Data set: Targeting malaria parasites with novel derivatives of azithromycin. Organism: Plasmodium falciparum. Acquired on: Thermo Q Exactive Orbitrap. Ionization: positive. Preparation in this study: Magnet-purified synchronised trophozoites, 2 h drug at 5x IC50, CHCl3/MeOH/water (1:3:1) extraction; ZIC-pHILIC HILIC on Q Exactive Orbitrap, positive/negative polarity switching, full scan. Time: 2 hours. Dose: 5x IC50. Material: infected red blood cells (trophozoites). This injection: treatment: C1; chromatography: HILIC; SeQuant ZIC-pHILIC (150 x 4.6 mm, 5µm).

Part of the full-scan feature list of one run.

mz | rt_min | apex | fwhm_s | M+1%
239.065 | 10.37 | 1.4e6 | 10 | -
261.042 | 10.37 | 3.4e5 | 4 | -
261.141 | 10.37 | 3.3e5 | 6 | -
453.845 | 10.39 | 2.5e5 | 8 | -
370.200 | 10.42 | 9.7e5 | 11 | -
510.178 | 10.42 | 7.6e5 | 14 | -
472.175 | 10.42 | 6.6e5 | 25 | -
324.065 | 10.42 | 3.2e5 | 15 | -
285.167 | 10.42 | 2.7e5 | 18 | -
390.037 | 10.42 | 2.3e5 | 15 | -
502.187 | 10.43 | 6.5e5 | 15 | -
702.981 | 10.43 | 5.4e5 | 25 | -
239.131 | 10.45 | 2.1e6 | 20 | -
239.053 | 10.45 | 9.3e5 | 10 | -
239.209 | 10.45 | 5.3e5 | 10 | -
283.070 | 10.46 | 8.7e6 | 20 | -
323.062 | 10.46 | 3.5e6 | 19 | -
239.138 | 10.46 | 1.1e6 | 19 | -
619.235 | 10.46 | 7.8e5 | 11 | 48
88.076 | 10.46 | 3.9e5 | 9 | -
649.114 | 10.46 | 3.5e5 | 10 | -
152.037 | 10.46 | 3.4e5 | 17 | -
264.087 | 10.46 | 3.3e5 | 6 | -
389.034 | 10.48 | 1.7e6 | 22 | -
450.194 | 10.48 | 1.5e6 | 19 | 30
627.132 | 10.48 | 7.4e5 | 12 | -
451.035 | 10.48 | 7.4e5 | 17 | -
279.098 | 10.48 | 4.4e5 | 11 | -
803.231 | 10.48 | 3.7e5 | 8 | -
565.132 | 10.48 | 3.5e5 | 6 | -
738.784 | 10.48 | 3.2e5 | 10 | -
795.096 | 10.48 | 2.8e5 | 8 | -
239.105 | 10.50 | 3.4e8 | 21 | 9
261.088 | 10.50 | 7.0e7 | 23 | 9
477.205 | 10.50 | 5.6e7 | 14 | 19
499.187 | 10.50 | 3.2e7 | 16 | 22
737.285 | 10.50 | 9.8e6 | 11 | 33
618.235 | 10.50 | 2.0e6 | 12 | 50
543.151 | 10.50 | 1.5e6 | 14 | 22
759.266 | 10.50 | 1.3e6 | 12 | 37
99.092 | 10.50 | 9.3e5 | 20 | -
499.688 | 10.50 | 6.6e5 | 6 | -
285.065 | 10.50 | 6.2e5 | 6 | -
715.303 | 10.50 | 5.5e5 | 12 | -
702.495 | 10.50 | 5.3e5 | 23 | -
556.999 | 10.50 | 3.2e5 | 17 | -
607.243 | 10.50 | 3.0e5 | 6 | -
521.169 | 10.51 | 2.6e6 | 16 | 26
284.164 | 10.51 | 1.8e6 | 19 | -
975.383 | 10.51 | 1.2e6 | 11 | 41
284.073 | 10.51 | 8.2e5 | 18 | -
535.017 | 10.51 | 6.6e5 | 17 | -
748.274 | 10.51 | 5.9e5 | 7 | 56
781.247 | 10.51 | 5.7e5 | 10 | -
380.136 | 10.51 | 4.4e5 | 9 | -
453.845 | 10.51 | 2.8e5 | 8 | -
239.072 | 10.53 | 1.3e6 | 18 | -
737.786 | 10.53 | 1.1e6 | 8 | -
629.226 | 10.53 | 8.0e5 | 10 | 50
411.016 | 10.53 | 7.8e5 | 21 | -
473.016 | 10.53 | 6.3e5 | 18 | -
510.680 | 10.53 | 4.1e5 | 6 | -
640.218 | 10.53 | 3.0e5 | 4 | -
299.137 | 10.53 | 2.8e5 | 8 | -
302.114 | 10.54 | 4.7e5 | 20 | -
711.114 | 10.54 | 4.4e5 | 11 | -
618.999 | 10.54 | 3.7e5 | 10 | -
305.052 | 10.56 | 4.4e5 | 5 | -
239.002 | 10.56 | 4.4e5 | 6 | -
451.008 | 10.57 | 3.3e5 | 11 | -
724.964 | 10.57 | 2.7e5 | 5 | -
349.264 | 10.57 | 2.3e5 | 90 | -
362.242 | 10.59 | 4.4e5 | 3 | -
494.998 | 10.59 | 2.6e5 | 18 | -
352.253 | 10.63 | 2.7e5 | 74 | -
261.143 | 10.63 | 2.4e5 | 15 | -
239.197 | 10.65 | 3.7e5 | 6 | -
234.077 | 10.66 | 2.5e6 | 63 | -
162.076 | 10.66 | 2.9e5 | 8 | -
274.910 | 10.71 | 1.1e6 | 74 | -
380.874 | 10.71 | 3.6e5 | 68 | -
464.883 | 10.71 | 3.3e5 | 68 | -
235.081 | 10.71 | 2.2e5 | 17 | -
340.881 | 10.76 | 7.2e5 | 66 | -
358.918 | 10.76 | 3.9e5 | 67 | -
486.867 | 10.76 | 2.2e5 | 50 | -
128.953 | 10.77 | 6.4e6 | 189 | -
132.102 | 10.77 | 9.6e5 | 15 | 8
337.679 | 10.79 | 2.3e5 | 13 | 29
274.934 | 10.82 | 2.5e5 | 62 | -
296.918 | 10.83 | 8.0e5 | 181 | -
252.928 | 10.83 | 3.6e5 | 72 | -
610.864 | 10.83 | 2.5e5 | 67 | -
234.918 | 10.85 | 1.9e6 | 181 | -
380.900 | 10.85 | 5.6e5 | 70 | -
227.114 | 10.87 | 6.0e5 | 27 | 10
526.884 | 10.91 | 5.5e5 | 72 | -
694.847 | 10.91 | 2.6e5 | 55 | -
446.845 | 10.93 | 3.2e5 | 158 | -
716.829 | 10.93 | 3.0e5 | 157 | -
